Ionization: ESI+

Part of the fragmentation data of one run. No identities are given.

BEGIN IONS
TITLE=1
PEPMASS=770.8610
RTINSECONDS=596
768.4951 129
767.3577 129
735.4901 126
636.5310 129
632.5656 129
556.7826 153
469.3545 131
452.3257 158
430.9191 410
362.9328 613
327.1422 136
323.1803 141
298.9273 148
298.1123 126
294.9444 522
242.9182 143
228.9556 126
226.9549 999
211.0384 134
193.0844 158
184.0766 203
158.9660 139
END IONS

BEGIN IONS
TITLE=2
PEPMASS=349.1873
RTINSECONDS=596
349.1885 999
347.2434 250
289.0252 29
263.2046 88
244.8918 235
231.0623 343
142.9545 230
95.0635 29
END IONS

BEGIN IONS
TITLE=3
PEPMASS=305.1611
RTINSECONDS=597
303.1954 602
290.1733 523
260.1494 856
220.8556 174
212.2375 903
130.8624 634
120.0775 666
90.9790 999
END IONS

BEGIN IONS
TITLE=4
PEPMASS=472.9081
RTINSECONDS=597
471.3259 659
471.2881 240
470.3895 370
470.2474 340
441.3418 450
425.1579 360
398.1798 390
334.8725 549
270.9779 420
255.1310 470
234.0974 170
226.9604 450
221.9750 549
203.1513 220
201.9504 529
200.9532 969
172.1164 420
166.9341 310
158.9678 999
135.0040 430
132.9722 460
129.9884 400
END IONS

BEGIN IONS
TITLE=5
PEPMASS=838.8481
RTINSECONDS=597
835.7247 175
776.5947 272
686.8138 179
670.9415 194
625.9109 182
566.8984 254
564.5391 175
498.9023 376
469.3652 222
432.9242 413
431.9236 175
430.9219 463
393.8748 191
389.2043 188
383.1697 175
362.9323 739
316.1139 197
294.9429 266
226.9544 999
200.9532 182
184.0754 288
150.1310 191
END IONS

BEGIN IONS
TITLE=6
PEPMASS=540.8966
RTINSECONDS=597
539.3441 194
538.2308 216
525.5264 207
525.2390 220
524.5057 378
429.3415 198
330.8893 301
304.2359 198
302.9009 203
288.2982 230
282.2812 270
280.2686 203
270.9805 225
269.2541 234
226.9511 257
216.9248 194
211.2090 279
203.0634 234
200.9562 999
135.0318 198
135.0051 437
128.9570 216
END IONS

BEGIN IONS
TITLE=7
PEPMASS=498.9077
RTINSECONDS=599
496.5490 89
479.5414 86
443.0534 63
430.8438 98
413.3246 69
324.8784 64
322.8719 105
300.8900 64
298.9295 63
294.9560 64
268.3072 79
255.2868 80
226.9536 712
180.9609 92
176.9753 76
162.0513 64
160.9713 86
160.0748 99
158.9662 999
156.0554 67
132.0787 106
90.9771 83
END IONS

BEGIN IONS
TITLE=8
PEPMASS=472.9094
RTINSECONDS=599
471.3831 136
471.3315 224
471.2535 185
470.4330 190
324.1649 258
322.8655 278
321.3118 29
320.0217 141
280.9086 224
265.9627 200
245.1628 190
235.1461 244
200.9529 999
174.9636 224
172.1152 234
158.9677 312
144.9339 239
140.9603 161
135.0049 507
129.9896 180
107.9664 219
END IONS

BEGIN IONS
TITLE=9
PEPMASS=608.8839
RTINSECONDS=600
606.8100 97
606.5280 99
588.4491 112
577.9000 129
409.2602 103
403.1953 105
359.2650 116
336.9286 221
284.2944 110
270.9818 105
269.1300 86
268.9636 114
266.1769 112
265.9798 116
249.1614 125
226.9550 300
200.9550 999
197.9860 90
177.0945 123
158.9660 221
135.0052 107
128.9547 103
END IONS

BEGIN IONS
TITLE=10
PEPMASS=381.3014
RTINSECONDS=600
368.2188 602
366.3041 573
350.1979 720
341.1328 235
338.0960 470
328.3672 485
328.3203 573
315.1805 617
281.2990 676
279.9055 441
239.1856 529
199.1264 602
189.0652 162
187.1416 999
185.1154 999
184.9774 529
107.9643 823
106.9472 911
END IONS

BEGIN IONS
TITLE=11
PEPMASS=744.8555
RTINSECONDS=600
650.8809 230
605.5654 568
604.7576 320
566.8822 226
472.9131 230
405.9133 265
398.8830 222
373.2039 324
336.9292 517
336.0061 222
321.1299 230
294.9472 303
288.9000 218
265.9662 252
262.2497 243
226.9536 999
200.9530 734
185.0829 290
184.0751 303
158.9666 461
149.0211 252
121.0587 248
END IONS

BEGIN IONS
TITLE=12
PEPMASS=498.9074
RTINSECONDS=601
496.5519 182
441.3000 98
413.2598 89
364.3147 105
362.1452 84
300.8849 170
298.9231 187
296.3351 95
296.0987 86
283.3187 164
250.9584 96
249.9380 100
240.2764 89
228.9565 95
227.9599 178
226.9543 699
177.1130 96
162.9444 105
159.9680 80
158.9646 999
90.9796 196
58.9206 145
END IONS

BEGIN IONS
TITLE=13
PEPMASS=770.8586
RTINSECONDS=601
768.5641 149
641.8342 75
631.5948 91
627.5401 69
613.7914 87
566.1669 79
528.8027 91
502.8062 74
498.9099 81
430.9169 341
383.9102 69
364.0261 82
363.9388 126
362.9303 345
315.1875 88
294.9371 140
227.9659 100
226.9557 999
185.0748 71
184.0762 146
164.0114 72
158.9642 118
END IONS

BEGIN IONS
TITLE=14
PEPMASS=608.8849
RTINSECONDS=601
606.4717 129
606.4031 132
506.8484 119
434.8311 127
404.9170 171
371.1652 139
364.9342 117
361.1233 141
347.1581 154
344.3530 117
338.1436 119
334.2464 163
270.9830 180
268.9472 192
261.1647 127
230.9323 136
226.9552 361
200.9541 999
158.9667 124
154.9634 156
135.0052 146
132.9928 151
END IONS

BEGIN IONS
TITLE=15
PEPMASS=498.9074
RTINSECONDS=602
497.3499 67
497.2966 70
496.5468 108
479.5414 60
463.3805 76
429.3438 110
384.2066 70
371.2304 73
322.8749 62
298.9214 78
295.0483 58
294.9406 79
284.2944 62
280.9086 76
279.2034 87
226.9528 624
209.0770 84
160.0751 119
159.0869 73
158.9661 999
158.8724 65
90.9771 65
END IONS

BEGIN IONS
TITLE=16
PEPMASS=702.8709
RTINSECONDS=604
570.8932 61
564.4974 85
510.7900 59
498.9025 62
432.9863 57
430.9228 58
382.9048 61
370.8509 63
365.3373 70
362.9295 144
323.1982 89
294.9461 132
261.1197 58
231.0835 63
227.9578 64
226.9541 999
223.0586 57
221.9750 66
216.9248 54
162.9444 66
158.9684 112
90.9753 59
END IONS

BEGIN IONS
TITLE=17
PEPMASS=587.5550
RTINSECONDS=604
587.5572 999
585.3990 149
543.4747 107
542.9691 123
530.5478 146
519.8435 152
517.4233 146
481.2688 154
410.8642 149
381.3020 120
356.2348 136
320.9659 118
303.1954 136
244.9821 115
243.9491 165
236.0656 170
200.9639 170
181.0279 212
158.9702 123
154.9708 110
140.9603 149
121.0587 123
END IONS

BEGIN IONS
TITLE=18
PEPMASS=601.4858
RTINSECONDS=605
601.4854 999
582.5308 95
558.5596 109
510.7990 87
457.8109 95
434.8975 184
347.1803 97
332.8906 134
321.2450 123
319.2324 85
314.3154 99
312.8986 102
298.3083 101
259.9279 83
228.2003 87
226.9559 210
219.1111 101
195.0390 101
173.0784 102
159.0957 87
129.9874 92
123.9420 101
END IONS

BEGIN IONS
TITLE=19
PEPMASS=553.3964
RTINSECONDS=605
553.3979 273
553.3925 232
551.6366 999
550.6391 668
550.4716 198
471.3961 174
470.8432 177
459.2513 191
417.8930 235
336.9297 205
313.1847 457
298.9342 201
263.2014 283
262.2607 365
251.2738 174
216.9277 177
174.0199 170
161.1052 181
123.0374 188
122.0958 242
119.0091 194
107.9602 222
END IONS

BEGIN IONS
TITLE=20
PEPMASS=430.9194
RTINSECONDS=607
429.3323 205
261.2001 194
226.9523 665
219.1391 232
199.0787 189
193.0914 197
191.1030 267
177.0930 444
175.1139 248
167.0727 757
166.0956 598
165.0929 991
163.1451 170
163.1159 409
158.9663 999
153.0616 170
137.1398 178
137.0964 509
135.0804 463
109.1035 237
106.9555 194
90.9768 234
END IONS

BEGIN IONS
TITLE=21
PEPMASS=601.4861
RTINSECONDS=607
601.4817 999
598.4119 197
575.4912 211
559.5676 347
558.5945 218
558.5552 229
546.5504 222
400.1918 200
389.2004 218
367.1845 244
268.2297 200
200.9561 254
185.1317 244
181.0975 208
173.1022 211
158.9677 200
150.1285 311
139.0412 251
135.1266 208
134.1037 208
121.0652 233
90.9781 193
END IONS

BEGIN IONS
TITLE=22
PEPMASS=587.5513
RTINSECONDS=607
587.5569 999
585.4716 112
585.4003 106
517.3373 92
481.4129 102
479.3148 104
453.3344 98
418.3447 100
413.2720 90
385.3128 294
362.9751 106
266.9633 90
230.9807 94
227.9599 98
226.9533 110
218.0871 102
197.0788 96
196.0826 110
187.0375 94
156.9941 133
145.0969 237
91.9803 98
END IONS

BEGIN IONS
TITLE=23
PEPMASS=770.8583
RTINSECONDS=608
760.7906 112
725.7534 127
599.0011 156
570.5224 112
565.3290 136
564.7945 151
561.7385 122
506.2706 110
451.0061 112
431.9475 124
430.9202 675
385.3075 129
366.9138 117
362.9304 746
294.9387 327
289.1538 122
227.9599 110
226.9551 999
184.0782 210
164.0105 210
158.9642 202
123.0441 115
END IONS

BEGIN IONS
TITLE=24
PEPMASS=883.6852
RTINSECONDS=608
882.0050 464
752.7755 552
749.7916 473
749.5845 421
643.1761 394
607.3298 438
540.8993 412
521.2960 403
499.3892 535
498.9001 403
472.8914 491
454.3370 430
453.3437 719
397.1559 438
362.9296 999
336.9258 456
302.2085 447
265.9659 500
226.9524 850
174.9426 438
158.9664 579
135.0017 473
END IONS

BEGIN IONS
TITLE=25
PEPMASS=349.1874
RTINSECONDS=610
349.1895 999
347.2117 222
347.1841 234
334.1591 263
278.1801 193
275.0522 210
261.1487 257
249.1552 292
230.0681 210
228.0440 216
194.1312 292
142.9593 421
END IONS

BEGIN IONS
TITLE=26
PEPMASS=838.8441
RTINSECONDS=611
835.6872 207
768.6165 183
686.7982 165
645.4544 179
611.8257 176
567.9078 193
567.0229 169
498.9035 327
438.2324 190
431.9326 214
430.9200 999
364.9266 200
362.9305 823
358.9633 172
337.0247 190
302.1290 162
294.9473 282
283.0106 172
229.0098 196
227.9629 200
226.9523 661
158.9702 165
END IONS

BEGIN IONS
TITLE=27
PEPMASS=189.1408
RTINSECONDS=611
174.1294 627
172.1164 206
161.1128 245
159.0982 181
150.1198 245
149.1620 88
149.1185 680
148.1187 264
144.0727 264
135.1007 338
134.0972 999
128.0681 215
121.0850 289
108.9052 196
END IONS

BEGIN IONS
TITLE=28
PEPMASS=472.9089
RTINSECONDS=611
471.3672 264
471.3247 160
471.2729 151
470.4891 160
466.8528 148
457.2617 151
452.3681 138
433.3464 333
385.3036 145
376.9040 135
360.3333 192
265.9704 226
242.9461 138
235.1247 210
226.9586 198
200.9546 999
164.1507 163
158.9627 145
150.1261 157
135.0056 289
129.9919 176
116.0511 160
END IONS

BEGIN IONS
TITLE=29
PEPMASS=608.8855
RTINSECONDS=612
576.9148 77
502.8687 88
380.8747 72
348.9105 77
339.2717 72
336.9256 121
327.3474 77
284.2709 85
272.1651 96
269.9502 93
269.0648 109
266.9657 77
257.0387 80
230.9292 85
226.9518 183
200.9549 999
197.9750 87
158.9652 77
150.9759 101
132.9883 98
129.9851 85
128.9525 95
END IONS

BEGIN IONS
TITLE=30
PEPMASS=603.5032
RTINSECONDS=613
603.5062 999
601.5109 593
601.4776 648
450.8455 765
420.8550 484
402.8438 500
400.8689 453
329.2225 624
324.2581 461
323.2514 624
321.2466 461
319.2265 648
265.9631 484
226.9537 679
210.1027 468
197.9782 539
158.9652 913
135.0110 484
132.9676 492
129.9888 523
115.0713 453
106.9534 429
END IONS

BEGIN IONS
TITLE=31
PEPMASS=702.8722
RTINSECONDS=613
700.4231 95
578.5125 39
528.5373 44
502.2084 43
476.8823 43
437.8825 39
430.9278 138
421.3297 57
375.2521 46
365.2612 41
362.9312 290
336.9334 46
307.1169 42
298.9170 57
294.9427 117
259.0303 43
229.7693 39
228.9597 41
227.9516 92
226.9541 999
184.0714 41
158.9661 83
END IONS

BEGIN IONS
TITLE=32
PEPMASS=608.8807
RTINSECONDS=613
606.9031 162
541.3519 121
508.8622 143
488.8340 136
479.2234 114
438.3449 184
430.8562 138
410.8521 136
340.9013 121
336.9278 228
321.1335 129
315.9122 138
284.2910 153
281.0454 141
277.1123 119
269.2541 119
265.9724 119
226.9537 189
216.9248 138
202.9613 119
200.9555 999
150.1334 116
END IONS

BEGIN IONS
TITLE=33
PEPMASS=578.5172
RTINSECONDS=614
578.5197 999
576.9005 138
576.3823 347
575.4960 155
537.2397 235
536.5884 149
535.2553 279
492.5681 161
472.8447 146
340.3430 138
336.9407 141
318.9012 146
308.9136 172
298.3189 158
240.9710 141
240.9278 267
226.9498 158
209.1950 230
200.9552 187
175.9575 175
158.9627 195
150.1357 146
END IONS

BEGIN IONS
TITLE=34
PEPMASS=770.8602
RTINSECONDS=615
768.5428 131
766.5873 106
634.4490 102
605.3157 171
540.8843 102
524.8879 102
478.9141 110
432.9200 104
430.9154 696
374.2235 102
362.9308 607
362.8613 112
336.9275 116
294.9451 163
226.9546 999
221.1130 104
200.9573 142
197.9963 119
184.0768 229
150.1261 214
135.0087 121
90.9734 116
END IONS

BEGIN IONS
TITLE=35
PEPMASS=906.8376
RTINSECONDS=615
903.5845 189
804.2155 247
779.7133 201
767.7836 224
735.8787 193
662.4422 201
657.8402 216
651.5411 185
634.8859 625
566.9022 563
498.9465 208
498.9050 359
480.5662 216
430.9220 459
363.9262 197
362.9345 999
311.9312 181
227.9599 181
226.9513 779
200.9476 208
161.9272 239
158.9685 266
END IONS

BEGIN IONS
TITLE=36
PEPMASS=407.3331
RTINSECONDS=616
407.3362 289
405.2760 371
363.1609 413
334.2173 454
301.2095 322
299.1682 297
283.2651 396
282.9135 553
250.1803 429
204.1112 215
187.1219 339
184.8908 272
135.0051 999
109.1047 339
107.9643 363
END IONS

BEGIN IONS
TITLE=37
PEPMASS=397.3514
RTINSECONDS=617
393.1996 348
365.3943 394
334.3301 358
331.1500 339
293.1098 614
251.1413 403
249.1866 477
225.1650 412
214.2184 706
199.1377 477
194.9612 513
172.1739 632
165.0470 578
164.1482 440
158.1582 440
135.0063 367
130.1553 495
123.1479 532
110.0714 513
109.0652 999
107.0831 541
97.0648 486
END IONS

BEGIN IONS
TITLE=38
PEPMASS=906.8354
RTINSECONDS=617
904.7095 132
820.7344 135
730.8096 163
634.8920 243
566.8848 342
553.9451 157
521.3904 155
520.4654 124
499.9277 138
498.9071 284
432.9221 152
431.9292 201
430.9166 999
362.9307 276
354.0782 127
310.9163 121
307.2599 127
294.9302 226
265.9611 130
242.9275 130
226.9546 215
136.0048 124
END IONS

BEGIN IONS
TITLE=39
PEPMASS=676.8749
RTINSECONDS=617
661.5103 233
658.4222 283
622.7781 190
508.1576 190
404.9203 215
388.8628 172
373.2501 208
337.9204 186
336.9280 856
330.9037 283
297.1030 183
292.1633 190
290.1563 236
289.1775 222
270.9820 387
235.1400 183
226.9569 573
216.9307 193
200.9543 999
158.9660 179
135.0033 387
129.9896 190
END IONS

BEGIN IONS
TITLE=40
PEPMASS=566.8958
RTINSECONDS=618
546.3876 68
370.8892 53
336.1119 53
294.9501 63
285.2448 48
284.2977 90
275.1809 51
272.9044 75
251.9525 59
239.1394 45
227.9555 50
226.9550 999
221.1337 56
218.9138 51
212.1559 53
181.1618 52
171.1231 63
158.9660 376
151.0713 52
123.1213 92
121.0631 52
90.9785 102
END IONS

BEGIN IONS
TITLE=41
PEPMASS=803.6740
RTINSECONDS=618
801.7511 243
666.7519 217
665.3600 221
599.0645 217
575.8398 239
465.2314 252
464.8768 248
425.3672 314
425.3398 416
424.2310 225
423.3080 455
420.3470 336
419.3261 424
418.4149 716
408.3347 279
407.3332 999
403.2113 256
270.9811 283
226.9531 632
209.0914 234
158.9618 243
123.0419 296
END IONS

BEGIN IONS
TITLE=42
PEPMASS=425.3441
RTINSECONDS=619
407.3616 366
407.3231 785
402.1610 357
385.3513 865
385.1786 384
368.3371 392
293.1541 410
288.2475 401
285.2683 981
273.2332 419
262.1369 473
241.9150 357
233.0876 437
223.1299 606
222.9097 428
203.9264 624
179.1104 348
173.1388 999
154.1691 366
146.1031 535
123.0838 518
109.0659 500
END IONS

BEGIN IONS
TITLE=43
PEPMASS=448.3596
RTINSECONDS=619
446.2344 102
427.3416 126
426.3481 150
425.3463 327
419.7339 92
409.8643 76
409.4696 70
409.3384 70
409.0468 88
408.3357 539
407.3328 999
404.3812 80
395.2505 70
382.3092 107
295.0107 69
218.0959 81
187.0402 148
177.0124 88
175.9496 75
158.9648 97
107.9664 100
98.0673 143
END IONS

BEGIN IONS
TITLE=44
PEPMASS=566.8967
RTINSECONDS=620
565.3231 58
393.1641 57
365.2422 61
362.9220 62
323.1982 63
309.3076 58
294.9382 63
289.2451 60
283.2752 57
270.9156 59
249.1709 59
243.2067 61
242.2858 66
228.9487 65
227.9634 67
226.9542 999
209.0770 57
185.1398 88
158.9644 399
150.1288 135
137.0583 58
109.1047 66
END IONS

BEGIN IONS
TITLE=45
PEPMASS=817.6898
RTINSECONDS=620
703.4997 201
648.8972 148
610.7973 141
562.8145 150
526.8275 131
452.3628 401
451.3586 360
434.3555 999
433.3476 598
433.0801 129
425.3434 422
408.3334 551
407.3316 902
406.9500 201
363.1798 127
277.9777 127
226.9529 240
216.9277 159
184.0771 150
158.9652 138
136.1139 136
122.0999 268
END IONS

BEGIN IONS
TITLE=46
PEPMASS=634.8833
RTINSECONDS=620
631.5848 53
631.4798 51
545.4158 62
476.4869 50
471.8456 48
408.2503 64
365.1699 46
362.9294 175
358.2773 50
357.2825 50
321.1263 56
294.9388 134
251.1256 58
249.1618 166
227.9558 128
227.2723 47
226.9544 999
217.1095 56
195.1252 60
159.9705 57
158.9664 172
135.0017 54
END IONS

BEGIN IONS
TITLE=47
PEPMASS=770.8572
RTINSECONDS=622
767.1440 105
638.2393 117
635.4788 125
521.8375 119
432.9242 121
430.9217 154
414.2800 119
378.9003 129
362.9307 776
352.8883 140
336.9224 115
305.1808 121
294.9471 277
267.2657 107
239.1271 107
227.9569 105
226.9554 999
184.0787 129
164.0145 119
158.9642 180
150.1334 148
108.0822 135
END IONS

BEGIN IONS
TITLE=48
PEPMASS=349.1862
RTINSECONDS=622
349.1891 999
306.1411 157
293.0995 274
280.9153 230
279.0903 165
249.1552 193
236.1328 270
186.0481 141
147.0042 141
END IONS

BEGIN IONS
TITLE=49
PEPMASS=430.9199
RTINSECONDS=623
429.3280 178
429.2260 65
429.1972 71
389.3142 102
363.2519 69
362.2853 88
360.8586 134
313.3212 119
311.3024 94
294.1294 130
263.1626 119
226.9938 94
226.9543 389
222.9070 121
210.0768 79
161.0219 107
160.9697 90
158.9928 247
158.9653 999
153.0985 102
115.0819 92
90.9770 117
END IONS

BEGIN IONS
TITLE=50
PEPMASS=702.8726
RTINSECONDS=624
659.3874 67
636.4689 124
635.4661 150
609.7894 75
565.4987 115
564.5117 184
523.3752 65
434.9058 85
430.9254 58
425.3426 61
363.9388 78
362.9302 257
349.0146 64
312.3075 85
294.9868 61
294.9435 92
244.9603 59
227.9621 58
226.9536 999
197.9851 93
158.9675 225
132.9860 75
END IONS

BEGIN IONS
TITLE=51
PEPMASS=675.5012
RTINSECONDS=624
675.5064 999
643.4235 222
591.4171 202
509.4730 165
456.1559 228
404.9606 189
404.9277 265
397.2717 165
385.3114 165
336.9296 672
299.8777 185
270.9775 185
268.9342 175
266.9752 314
265.9638 321
226.9551 490
200.9528 906
198.9580 165
197.9738 169
190.1340 218
158.9710 367
135.0025 202
END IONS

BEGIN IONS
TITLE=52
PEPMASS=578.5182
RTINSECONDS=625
578.5196 999
576.5201 90
576.0690 113
548.4131 75
543.8320 90
536.5728 80
513.4246 95
465.4005 113
404.8034 80
387.8862 93
369.8933 95
318.1908 87
308.8947 75
291.2082 85
254.2908 100
242.9151 75
213.0758 98
200.9564 87
197.1990 124
195.0390 77
193.0844 80
150.1285 83
END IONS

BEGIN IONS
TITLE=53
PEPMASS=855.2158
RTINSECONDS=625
855.2075 764
742.8378 438
735.3605 353
674.8237 333
645.3027 398
626.8204 431
590.5317 392
589.5455 333
579.5325 392
574.8755 366
514.8932 405
450.9385 353
447.9155 503
446.9185 366
442.3960 340
422.9448 333
310.9186 444
270.9789 659
228.9541 405
226.9559 999
200.9730 385
197.1151 418
END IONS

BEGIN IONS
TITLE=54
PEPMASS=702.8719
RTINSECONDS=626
700.5086 67
699.5262 62
692.8406 61
682.9077 64
521.8284 87
469.9195 60
430.9187 120
419.2570 67
362.9296 337
339.2901 62
321.1905 70
298.9170 64
294.9421 196
280.9586 82
228.9569 81
227.9606 115
226.9535 999
200.9561 67
159.9680 65
158.9644 114
150.1285 77
90.9753 59
END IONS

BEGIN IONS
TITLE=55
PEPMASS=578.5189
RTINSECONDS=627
578.5131 999
536.5898 210
517.4550 184
513.3840 174
390.2769 187
387.3024 207
373.1655 174
321.1370 194
309.0312 177
308.1781 194
299.2715 177
282.2979 184
277.1421 200
255.3058 187
254.3147 230
254.2512 180
251.1301 220
246.0424 197
239.9579 207
226.9604 331
172.0381 214
129.9896 194
END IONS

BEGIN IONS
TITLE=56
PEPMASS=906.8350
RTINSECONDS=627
903.7161 131
836.7186 174
789.1053 145
742.5667 137
737.8397 199
732.5784 151
702.8558 128
634.8831 205
566.8949 191
535.3075 131
511.3794 194
498.9075 233
483.5724 142
453.1727 142
430.9183 999
369.1894 165
364.9266 176
362.9309 552
294.9441 202
270.9844 145
226.9522 276
158.9674 145
END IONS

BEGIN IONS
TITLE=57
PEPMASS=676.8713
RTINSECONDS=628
675.3279 129
673.6002 116
633.4167 109
632.3956 256
544.4680 140
541.8567 111
479.3541 114
477.2431 118
471.3788 118
462.8152 153
434.8892 129
362.9561 153
336.9276 300
290.1598 138
270.9781 195
265.9668 313
239.9711 114
232.0890 133
230.9323 135
226.9530 192
200.9554 999
158.9659 140
END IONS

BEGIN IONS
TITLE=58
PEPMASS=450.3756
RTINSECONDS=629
429.3786 99
428.3574 95
427.3596 485
409.3437 999
392.3162 136
390.3044 109
359.2914 114
333.2902 107
325.1726 92
319.2212 116
313.2155 112
311.0988 104
309.1011 136
301.1439 104
223.0853 131
205.0876 119
195.2141 160
195.1001 109
158.9627 104
129.9896 112
107.9697 116
107.0131 148
END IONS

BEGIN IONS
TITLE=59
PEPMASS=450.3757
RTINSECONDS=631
429.3621 189
428.3572 320
427.3617 707
423.8416 221
410.3504 485
409.4253 198
409.3485 999
385.1786 221
382.3092 212
375.2174 193
361.1725 221
333.1376 259
322.8691 207
315.1946 250
281.2323 226
250.1394 259
221.0568 207
218.1312 207
191.0737 221
150.1285 189
134.9994 283
108.9488 231
END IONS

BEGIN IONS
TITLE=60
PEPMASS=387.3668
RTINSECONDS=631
385.3466 256
385.2294 242
371.3723 283
370.3490 228
314.1707 256
273.2661 256
247.2478 520
232.2194 288
219.2113 237
216.1897 232
203.1740 237
189.1706 223
175.1453 260
147.1192 223
135.1202 999
133.1058 228
118.1574 246
109.1012 460
105.0540 223
98.9919 325
97.1001 283
95.0881 256
END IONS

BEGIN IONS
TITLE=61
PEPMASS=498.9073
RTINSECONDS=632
456.3345 63
453.3972 92
439.3580 71
423.3993 61
362.2588 78
361.2292 64
281.1622 60
279.1868 61
273.1971 92
272.3326 60
270.3165 84
252.1389 74
240.9278 83
227.9629 71
226.9549 666
223.0943 86
195.1001 67
181.0841 92
158.9649 999
150.1310 78
123.0419 78
90.9768 80
END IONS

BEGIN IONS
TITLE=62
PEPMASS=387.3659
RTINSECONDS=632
371.2380 398
341.1953 432
319.2283 472
287.2786 479
283.1591 385
259.2386 425
258.2430 513
247.2488 371
204.1823 432
203.1797 371
201.1687 472
175.1559 351
161.1359 999
149.1308 398
147.1176 635
136.1209 391
135.1181 965
121.1017 520
119.0851 425
109.1017 587
105.0703 587
97.0157 391
END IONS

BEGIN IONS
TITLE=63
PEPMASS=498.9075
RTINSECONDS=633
497.2611 84
496.5760 127
495.5775 98
461.2922 82
391.1030 64
294.9492 63
243.2936 63
241.1410 63
240.2024 91
229.0851 63
226.9528 553
193.0844 63
183.0659 77
181.1216 60
166.1251 80
160.9562 66
159.9680 148
158.9647 999
144.0655 96
129.9919 84
120.9886 84
90.9760 158
END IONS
